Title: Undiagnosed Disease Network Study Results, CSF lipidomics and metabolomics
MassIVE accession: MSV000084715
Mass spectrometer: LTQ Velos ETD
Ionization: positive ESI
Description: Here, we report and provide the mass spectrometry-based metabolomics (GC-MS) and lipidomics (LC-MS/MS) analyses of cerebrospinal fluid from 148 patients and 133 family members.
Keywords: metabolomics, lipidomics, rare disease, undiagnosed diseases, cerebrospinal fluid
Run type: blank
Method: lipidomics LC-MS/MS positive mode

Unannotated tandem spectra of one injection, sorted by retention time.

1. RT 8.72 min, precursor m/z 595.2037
123.1315 [16]
181.0781 [14]
351.3304 [10]
395.2350 [13]
409.3188 [20]
435.3177 [10]
449.3541 [10]
465.1072 [23]
479.2252 [12]
491.2134 [17]
497.1036 [10]
506.3991 [15]
507.3056 [22]
509.0350 [12]
511.0455 [18]
519.3263 [30]
521.2867 [9]
522.3334 [11]
535.1852 [72]
536.2706 [25]
537.2795 [93]
549.4086 [13]
551.1097 [29]
559.0399 [39]
565.2176 [12]
576.6158 [22]
577.3965 [100]
578.3317 [19]

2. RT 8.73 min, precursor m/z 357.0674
101.8719 [2]
106.9202 [2]
158.8971 [2]
160.8755 [2]
228.2380 [2]
266.9999 [13]
268.0000 [17]
268.9968 [39]
285.0106 [25]
286.0107 [30]
287.0076 [82]
341.0367 [5]
357.0687 [100]

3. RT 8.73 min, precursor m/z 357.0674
111.0548 [3]
113.0253 [7]
209.0042 [4]
221.2199 [2]
227.0616 [2]
245.2032 [3]
255.0244 [3]
259.0270 [2]
266.9674 [30]
268.0001 [32]
269.0453 [100]
269.9719 [11]
271.0583 [12]
285.0002 [6]
286.1151 [15]
287.0511 [44]
297.3123 [7]
303.2167 [5]
311.2187 [5]
313.1420 [4]
321.0368 [3]
339.1360 [18]
340.1234 [6]
341.0275 [14]
347.8543 [4]
348.8985 [2]

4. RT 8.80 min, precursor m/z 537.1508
279.1672 [16]
281.1519 [14]
291.0474 [11]
293.1405 [15]
295.1561 [9]
307.1364 [9]
351.2860 [8]
363.1219 [14]
379.2563 [16]
405.3140 [11]
407.0945 [14]
423.1274 [18]
435.2149 [11]
437.2510 [11]
449.2305 [24]
452.1176 [11]
463.2884 [24]
475.2436 [10]
477.1699 [72]
479.2093 [67]
491.4803 [19]
493.1701 [18]
501.8197 [11]
504.2473 [24]
519.3164 [100]
520.2585 [63]
527.8116 [50]
528.4775 [35]

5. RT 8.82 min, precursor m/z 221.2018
113.0642 [9]
119.1309 [2]
121.1243 [4]
123.0008 [5]
125.1467 [7]
133.1468 [5]
139.1059 [3]
147.1685 [5]
148.8210 [4]
161.1616 [16]
162.1505 [6]
163.1305 [21]
165.1238 [4]
173.1845 [2]
175.1623 [22]
177.2048 [8]
179.1592 [14]
189.2021 [5]
193.2391 [15]
203.1635 [100]
204.1271 [10]

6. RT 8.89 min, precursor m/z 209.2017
83.0679 [2]
97.0673 [2]
100.1288 [14]
113.0921 [3]
125.0727 [5]
133.1318 [3]
135.1632 [13]
138.1810 [2]
139.1781 [23]
149.1129 [36]
151.1075 [15]
152.1870 [21]
163.1128 [16]
165.1606 [4]
166.1913 [7]
167.0634 [47]
177.1314 [5]
181.0753 [10]
182.1883 [34]
191.0797 [100]
192.2369 [12]
206.2544 [3]

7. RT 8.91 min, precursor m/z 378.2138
97.0650 [73]
99.0435 [100]
123.0812 [81]
277.8206 [45]
292.2444 [37]
293.7740 [43]
299.8730 [37]
303.1732 [43]
335.7486 [43]
344.1888 [44]
352.1922 [54]
356.2790 [41]
360.2475 [43]

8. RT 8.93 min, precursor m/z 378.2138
97.0852 [14]
101.0928 [17]
110.9556 [17]
113.1079 [31]
115.1212 [30]
121.0969 [8]
123.0763 [16]
137.1108 [9]
141.1096 [15]
142.0976 [8]
157.0192 [20]
169.1298 [9]
171.1370 [14]
213.0490 [8]
239.1859 [8]
248.1756 [16]
262.1976 [9]
279.1472 [18]
290.1966 [14]
315.1836 [15]
318.1181 [37]
319.2002 [9]
333.6983 [17]
337.1341 [13]
342.2101 [17]
343.1560 [19]
360.1944 [100]
361.1931 [95]

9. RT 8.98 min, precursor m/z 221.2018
109.1007 [3]
111.0341 [7]
121.1106 [3]
123.1312 [9]
135.1582 [3]
153.0071 [3]
161.1183 [12]
162.1877 [9]
163.1701 [22]
165.1686 [5]
175.1467 [33]
179.1673 [25]
185.0185 [3]
189.1364 [2]
193.2476 [23]
203.1227 [100]
204.1345 [11]

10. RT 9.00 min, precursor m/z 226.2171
86.1118 [18]
97.1232 [1]
100.1298 [23]
114.0897 [1]
122.1213 [1]
127.1569 [1]
137.0615 [1]
138.1480 [1]
140.1326 [1]
141.1638 [13]
143.1218 [1]
150.1551 [10]
151.1167 [1]
155.0955 [2]
162.1467 [1]
166.1570 [20]
167.1545 [25]
168.1289 [6]
169.0992 [3]
180.2216 [3]
184.2176 [2]
191.2110 [2]
192.2061 [1]
193.2265 [1]
198.2451 [2]
208.2280 [14]
209.1540 [5]
226.2170 [100]

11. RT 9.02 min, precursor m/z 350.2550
115.0947 [4]
143.1378 [6]
144.1725 [7]
171.1135 [99]
218.1049 [100]
218.8040 [3]
332.2177 [10]
333.1886 [8]

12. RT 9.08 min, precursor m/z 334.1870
97.0598 [33]
99.0543 [24]
101.0640 [38]
109.0984 [16]
111.1468 [18]
113.0596 [22]
114.9778 [30]
123.0192 [16]
127.0635 [7]
131.1485 [8]
139.1056 [10]
141.0688 [11]
149.1473 [19]
155.0914 [17]
157.0787 [14]
165.2129 [8]
167.0986 [16]
168.9908 [26]
171.1351 [31]
173.0769 [7]
204.2184 [8]
257.2568 [13]
274.0523 [10]
275.0543 [7]
277.1540 [6]
299.2139 [16]
316.2270 [44]
317.1669 [100]

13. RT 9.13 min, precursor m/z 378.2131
97.0892 [16]
99.0125 [34]
109.1186 [12]
113.0749 [19]
115.1124 [18]
123.1117 [19]
125.1276 [16]
142.0870 [15]
157.1247 [23]
168.2105 [14]
180.1641 [11]
188.1367 [11]
195.1365 [12]
227.1929 [10]
250.1454 [14]
297.3044 [13]
301.1783 [10]
315.1703 [23]
316.0817 [11]
318.1243 [45]
319.3569 [14]
320.3157 [12]
332.2492 [10]
336.1277 [15]
343.2088 [14]
355.0381 [14]
360.3049 [95]
361.2293 [100]

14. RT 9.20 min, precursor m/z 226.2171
86.1164 [88]
109.1163 [4]
122.0686 [5]
124.1220 [2]
127.1515 [6]
138.0546 [7]
140.1059 [5]
143.9557 [4]
150.1911 [47]
156.1738 [3]
166.0778 [83]
167.1759 [100]
182.1539 [3]
183.1759 [5]
184.2346 [12]
190.1697 [5]
192.2071 [2]
199.2081 [3]
208.1960 [81]
209.1034 [21]

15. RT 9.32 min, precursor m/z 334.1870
95.0970 [14]
98.9690 [25]
109.0307 [26]
111.0834 [17]
113.0642 [39]
115.1098 [21]
123.1382 [15]
125.0409 [11]
131.1156 [10]
140.9950 [12]
149.0629 [27]
155.0553 [17]
157.0824 [16]
167.1674 [38]
169.0532 [36]
171.1900 [38]
179.1279 [9]
181.0529 [7]
187.1476 [12]
204.0663 [8]
257.1071 [14]
267.1420 [9]
271.0488 [8]
274.1487 [17]
298.2441 [17]
299.2143 [28]
315.6803 [17]
317.1447 [100]

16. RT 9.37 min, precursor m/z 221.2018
109.1432 [2]
119.0736 [1]
125.1200 [2]
136.1598 [1]
137.1467 [2]
150.1052 [1]
151.0980 [2]
159.1241 [1]
162.1050 [2]
163.0885 [8]
175.2287 [5]
180.2021 [1]
189.2145 [1]
190.9713 [1]
193.2334 [3]
203.2038 [22]
204.2321 [1]
221.2048 [100]

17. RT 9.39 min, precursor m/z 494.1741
123.0801 [10]
209.1170 [8]
283.3012 [8]
293.1548 [8]
325.2128 [8]
335.0769 [7]
345.1423 [8]
389.2392 [8]
391.3098 [10]
393.2991 [10]
397.2520 [7]
407.3166 [8]
420.2138 [7]
431.2725 [10]
433.2500 [24]
434.2729 [33]
435.2308 [29]
436.2382 [18]
437.1374 [13]
448.4152 [10]
449.6582 [10]
450.9135 [8]
458.3731 [10]
459.1757 [11]
475.4822 [44]
476.3370 [76]
477.3203 [100]
485.2293 [8]

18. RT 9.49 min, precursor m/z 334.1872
97.0878 [32]
99.0890 [25]
101.1410 [40]
109.1420 [20]
111.1084 [8]
113.0682 [23]
115.1222 [18]
123.1167 [13]
131.0333 [8]
139.0822 [8]
141.1209 [13]
149.1227 [26]
155.1318 [11]
157.0464 [15]
167.1572 [18]
169.1110 [31]
171.1403 [31]
187.0449 [9]
204.2270 [10]
241.2711 [6]
257.2314 [7]
267.1544 [9]
274.1693 [8]
275.1216 [6]
277.0576 [6]
299.1460 [21]
316.1827 [34]
317.1355 [100]

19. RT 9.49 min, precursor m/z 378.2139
97.0645 [78]
99.0441 [100]
106.9855 [38]
115.0746 [55]
123.0810 [46]
125.0605 [40]
171.1452 [35]
176.9799 [35]
229.0079 [40]
330.2318 [37]
360.2913 [54]

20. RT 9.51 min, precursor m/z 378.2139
97.1234 [34]
99.0994 [54]
101.1285 [9]
111.1080 [18]
113.0253 [9]
115.1074 [34]
123.1562 [9]
137.1520 [8]
155.0468 [10]
157.0200 [22]
167.2039 [12]
192.1853 [12]
195.1698 [15]
246.2570 [14]
248.1488 [28]
291.2301 [9]
293.1838 [15]
302.2910 [8]
314.9787 [16]
318.1691 [27]
320.1585 [25]
321.2862 [8]
332.8860 [11]
336.1170 [16]
342.2091 [13]
343.1952 [23]
360.2892 [100]
361.1387 [56]

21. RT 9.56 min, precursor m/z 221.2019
113.1014 [2]
123.1091 [10]
136.1305 [4]
147.1581 [5]
161.1229 [24]
161.9971 [6]
163.1462 [12]
165.1388 [16]
173.1111 [3]
175.1573 [22]
177.1648 [13]
179.1954 [14]
189.2126 [4]
193.2013 [15]
203.1511 [100]
204.2028 [10]

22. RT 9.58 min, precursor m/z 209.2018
121.1648 [4]
123.1042 [2]
124.1578 [8]
135.0936 [5]
137.1243 [2]
139.1042 [17]
149.0197 [32]
151.1496 [15]
152.1524 [22]
153.1201 [6]
163.1582 [13]
165.1324 [2]
167.0046 [37]
173.2005 [3]
181.2224 [8]
182.2060 [29]
191.1030 [100]
192.1702 [22]

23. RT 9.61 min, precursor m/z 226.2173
72.0226 [3]
86.1193 [24]
96.1230 [1]
114.1210 [1]
123.1550 [7]
126.0886 [2]
127.1715 [1]
136.1050 [1]
141.1264 [13]
150.1575 [6]
152.1584 [1]
163.1876 [1]
165.1031 [2]
166.1076 [20]
167.1677 [32]
168.2056 [2]
180.2224 [3]
184.2366 [3]
190.1806 [2]
191.0077 [1]
194.1375 [2]
208.1124 [23]
209.1930 [8]
226.2162 [100]

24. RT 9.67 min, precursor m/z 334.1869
97.0868 [52]
99.1176 [25]
101.1100 [77]
111.1286 [20]
113.1377 [39]
115.1124 [29]
123.1288 [14]
131.1562 [17]
139.1227 [8]
141.1200 [13]
149.1703 [25]
155.0188 [13]
157.0807 [19]
167.1122 [25]
169.0572 [30]
171.0991 [55]
187.2143 [13]
195.0249 [12]
243.2255 [10]
257.1576 [14]
267.1908 [8]
271.2817 [11]
274.0963 [17]
283.1878 [10]
299.2245 [25]
315.2721 [7]
316.2660 [44]
317.2490 [100]

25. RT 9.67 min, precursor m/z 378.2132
97.0652 [47]
98.8590 [37]
99.0443 [100]
99.1170 [31]
113.0602 [39]
115.0754 [36]
123.0818 [34]
141.0916 [50]
142.0999 [41]
181.9390 [29]
234.9086 [29]
294.3687 [32]
341.0646 [27]
360.2124 [31]
360.2612 [30]
372.6822 [31]

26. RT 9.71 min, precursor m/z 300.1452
212.0515 [8]
240.2824 [7]
241.1063 [9]
254.3213 [4]
264.3140 [11]
282.0777 [45]
283.1466 [100]

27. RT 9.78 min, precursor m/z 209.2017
124.1233 [14]
133.1503 [7]
147.1800 [3]
149.0774 [33]
151.1087 [16]
163.1254 [9]
167.1447 [28]
177.1396 [6]
181.2162 [6]
182.2299 [33]
191.1420 [100]

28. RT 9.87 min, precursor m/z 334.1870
95.1162 [9]
97.0358 [36]
99.1119 [22]
101.0426 [51]
109.0528 [24]
111.1225 [17]
113.0590 [31]
115.0561 [26]
123.0993 [17]
125.1047 [11]
131.1552 [12]
139.0806 [9]
141.1009 [11]
149.0925 [31]
155.1339 [8]
157.1061 [22]
167.1700 [15]
169.1426 [32]
171.0591 [44]
257.1119 [9]
271.0164 [8]
274.1089 [13]
275.0702 [10]
289.1630 [8]
298.2402 [8]
299.1259 [12]
316.1545 [36]
317.0781 [100]

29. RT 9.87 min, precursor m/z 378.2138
97.0644 [83]
99.0442 [100]
143.1806 [55]
177.7899 [62]
291.9209 [63]

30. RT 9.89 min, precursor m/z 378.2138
97.0052 [20]
99.0856 [40]
101.1163 [10]
113.0793 [16]
123.0367 [11]
155.1718 [8]
157.1064 [22]
159.2091 [6]
169.2115 [8]
243.1411 [6]
248.0699 [18]
251.2638 [8]
276.0623 [7]
282.3072 [6]
291.1540 [11]
295.7127 [8]
297.0896 [9]
318.1448 [38]
320.1273 [19]
320.8915 [9]
333.1006 [13]
334.2734 [9]
336.2321 [10]
337.1469 [10]
343.1153 [37]
355.2910 [7]
360.2776 [100]
361.1619 [72]

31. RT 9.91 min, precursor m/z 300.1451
237.2354 [1]
240.0242 [1]
241.1198 [1]
254.0809 [1]
258.2045 [1]
264.1362 [1]
265.2079 [1]
282.0719 [6]
283.1268 [12]
300.1458 [100]

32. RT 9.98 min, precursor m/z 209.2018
97.1194 [4]
113.1234 [7]
123.1221 [5]
124.1001 [15]
133.1392 [3]
135.1429 [6]
139.1841 [18]
149.1030 [42]
151.0841 [14]
152.1813 [23]
153.1521 [11]
163.0986 [12]
167.1509 [35]
173.1551 [9]
191.1372 [100]
192.2440 [16]
193.0202 [7]
206.1971 [3]

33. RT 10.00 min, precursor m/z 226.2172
86.1050 [60]
122.1192 [4]
126.1202 [9]
128.0399 [3]
136.0992 [5]
140.1824 [4]
144.0358 [4]
150.1629 [28]
152.1748 [3]
166.1983 [66]
167.1529 [100]
168.2099 [14]
169.2184 [7]
180.1374 [7]
184.2003 [9]
191.1152 [4]
198.1076 [4]
208.1859 [58]
210.1419 [26]
212.0272 [2]
223.2630 [2]

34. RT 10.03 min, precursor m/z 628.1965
207.1171 [4]
209.1682 [2]
211.1652 [2]
223.0222 [40]
225.1348 [7]
241.1027 [3]
335.8212 [2]
355.1053 [15]
355.7830 [2]
371.1394 [100]
389.2660 [3]
409.3200 [2]
413.4842 [5]
415.2592 [8]
445.0930 [17]
520.8258 [3]
551.5351 [3]
585.2715 [2]
591.9909 [4]
593.1231 [39]
610.3027 [9]
611.2787 [19]
618.6179 [2]

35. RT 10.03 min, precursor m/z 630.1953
207.0769 [12]
223.1323 [100]
227.0855 [11]
241.1668 [16]
243.1832 [13]
251.2116 [7]
266.1843 [7]
297.0913 [8]
312.2742 [9]
370.0326 [7]
371.2239 [47]
372.1976 [54]
373.1361 [68]
388.9079 [13]
421.1504 [7]
445.1992 [20]
447.1529 [80]
469.2057 [23]
496.2643 [13]
542.8337 [10]
545.1295 [12]
578.1144 [11]
594.0341 [7]
595.1508 [59]
603.5786 [20]
612.4178 [12]
613.2731 [48]
628.3734 [7]

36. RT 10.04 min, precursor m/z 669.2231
209.0492 [22]
295.2099 [28]
351.1569 [31]
353.0910 [39]
365.2037 [24]
397.2045 [28]
423.3810 [43]
425.2675 [64]
455.6597 [23]
465.2039 [28]
483.2107 [26]
495.0434 [39]
537.3640 [25]
539.2722 [34]
565.1911 [29]
581.3644 [38]
584.0712 [35]
595.1819 [38]
607.2964 [26]
609.0747 [99]
610.0162 [24]
611.1316 [100]
625.2719 [58]
633.2082 [74]
647.8693 [30]
651.4029 [100]
652.6866 [29]
660.3897 [46]

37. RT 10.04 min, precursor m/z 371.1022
149.0452 [7]
266.9997 [51]
268.9791 [5]
281.0520 [10]
285.0105 [100]
299.0622 [8]
339.0392 [4]
355.0707 [51]

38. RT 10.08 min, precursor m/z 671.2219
223.1372 [29]
267.1363 [27]
353.3929 [16]
365.4213 [15]
383.2105 [20]
411.4184 [18]
449.2340 [23]
455.4699 [16]
469.2550 [15]
471.2313 [14]
531.3401 [15]
539.2682 [16]
541.4976 [80]
543.2808 [22]
547.5165 [17]
553.4365 [15]
557.3681 [43]
583.4051 [21]
586.6804 [26]
597.4920 [17]
610.3455 [17]
611.2560 [50]
613.5475 [26]
626.6556 [19]
628.0533 [23]
653.3384 [100]
654.5705 [31]
662.3018 [18]

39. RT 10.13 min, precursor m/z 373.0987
149.0455 [3]
266.9990 [14]
267.9997 [9]
268.9966 [53]
283.0489 [7]
285.0106 [21]
286.0106 [14]
287.0077 [100]
301.0591 [6]
341.0340 [5]
357.0689 [94]

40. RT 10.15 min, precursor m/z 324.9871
123.0686 [13]
137.1483 [10]
139.1806 [5]
153.1483 [7]
169.1421 [6]
181.1829 [8]
195.1430 [8]
209.2411 [7]
211.1407 [6]
223.1880 [11]
225.1692 [8]
237.2241 [12]
251.0527 [5]
263.1227 [6]
264.1991 [5]
265.2085 [18]
267.1504 [21]
269.2749 [5]
279.2590 [18]
281.0957 [10]
289.1541 [9]
293.3382 [9]
306.2207 [22]
307.2216 [100]
308.2395 [7]

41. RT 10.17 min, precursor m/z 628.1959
195.0985 [3]
207.1828 [3]
223.1458 [60]
229.0699 [3]
241.0531 [14]
297.0056 [11]
326.3350 [2]
371.0416 [100]
382.1755 [4]
387.1167 [3]
398.2081 [8]
445.1244 [60]
461.6833 [2]
568.0273 [7]
592.6117 [13]
593.2583 [51]
610.1229 [10]
611.0547 [15]
611.7238 [8]

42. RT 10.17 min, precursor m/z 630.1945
148.8833 [9]
208.9670 [19]
223.1371 [67]
224.0652 [42]
225.1104 [98]
241.0222 [19]
299.1937 [6]
328.9138 [22]
356.2523 [24]
357.0533 [29]
371.0351 [75]
373.2738 [92]
385.2494 [25]
389.0983 [30]
411.0773 [15]
445.0417 [27]
446.2212 [25]
447.1954 [29]
447.8306 [7]
504.1797 [4]
553.2148 [10]
569.7032 [11]
572.5974 [10]
595.2100 [100]
603.0968 [15]
612.5168 [19]
613.3069 [41]
615.4135 [9]

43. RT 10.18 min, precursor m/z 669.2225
265.1777 [17]
325.1270 [24]
393.9820 [13]
413.4374 [15]
423.1998 [15]
447.2695 [17]
461.5062 [18]
483.0340 [16]
495.1413 [17]
497.4483 [16]
499.1421 [17]
509.2260 [16]
519.2664 [22]
539.2977 [37]
565.4984 [14]
581.2922 [20]
583.7281 [35]
595.3234 [33]
608.6257 [20]
609.3807 [100]
611.3441 [30]
623.4673 [16]
625.3640 [22]
626.3044 [18]
630.2160 [15]
631.1478 [26]
633.2221 [31]
651.2596 [86]

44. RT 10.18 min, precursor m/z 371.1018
149.0453 [6]
266.9998 [58]
268.9787 [4]
281.0520 [10]
285.0106 [100]
299.0627 [7]
339.0401 [2]
355.0709 [51]

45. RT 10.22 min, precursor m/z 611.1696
285.1323 [14]
293.1704 [14]
309.1549 [14]
351.1638 [14]
353.2497 [16]
355.1027 [46]
356.0755 [100]
365.2353 [17]
367.2121 [15]
395.1948 [15]
397.2556 [14]
411.1084 [17]
423.1833 [41]
461.1626 [18]
481.3503 [30]
491.4130 [21]
495.3578 [15]
521.3250 [14]
523.2583 [43]
526.2338 [18]
537.4177 [25]
551.2879 [84]
553.1602 [45]
555.5690 [15]
567.2711 [16]
593.2265 [59]
594.4210 [41]
606.5640 [15]

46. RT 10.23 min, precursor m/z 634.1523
549.0903 [6]
573.5266 [4]
576.3500 [5]
604.6016 [4]
617.4119 [100]

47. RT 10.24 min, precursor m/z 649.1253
151.8948 [16]
194.2505 [16]
212.8347 [18]
256.2208 [18]
274.1783 [19]
313.2034 [17]
427.0627 [33]
482.1889 [20]
501.0750 [52]
553.4796 [18]
564.5328 [19]
649.1271 [100]

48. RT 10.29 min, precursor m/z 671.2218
237.1520 [10]
283.2285 [17]
308.9800 [9]
325.3028 [15]
353.2988 [9]
409.2494 [10]
411.2490 [11]
425.3429 [19]
467.2833 [15]
483.3257 [9]
497.3681 [9]
517.4051 [10]
539.2681 [15]
541.2063 [24]
553.1987 [15]
553.8368 [9]
583.3827 [23]
585.3281 [10]
586.1971 [10]
586.9743 [20]
593.2443 [9]
597.1737 [11]
611.3087 [45]
613.2406 [28]
627.3594 [13]
641.7233 [10]
653.3141 [100]
654.3615 [24]

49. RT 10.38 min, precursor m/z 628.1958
221.2112 [4]
243.1893 [4]
267.2951 [5]
326.1443 [5]
333.1603 [4]
383.2416 [8]
415.3684 [12]
422.3691 [4]
454.0361 [6]
477.3335 [9]
478.3362 [4]
482.2778 [4]
483.2101 [4]
494.2492 [4]
510.4233 [4]
524.6318 [4]
527.4088 [6]
543.1484 [18]
568.1409 [15]
570.1513 [4]
575.3289 [5]
583.5941 [4]
584.2739 [9]
586.2156 [5]
592.3284 [8]
593.5411 [9]
610.2930 [42]
611.4827 [100]

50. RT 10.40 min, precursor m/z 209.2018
109.0531 [2]
123.0695 [5]
124.0954 [12]
131.1122 [2]
133.1696 [2]
139.1247 [20]
149.1084 [45]
151.0946 [17]
152.0972 [28]
153.1584 [14]
163.1144 [13]
165.1356 [3]
166.1713 [5]
167.1653 [32]
181.1512 [5]
182.2280 [45]
191.0867 [100]
192.2346 [14]

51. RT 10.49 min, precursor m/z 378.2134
97.0647 [70]
99.0441 [100]
101.0597 [47]
106.8727 [37]
115.0758 [54]
123.0810 [63]
142.0970 [33]
235.8228 [33]
238.1085 [42]
342.2434 [45]
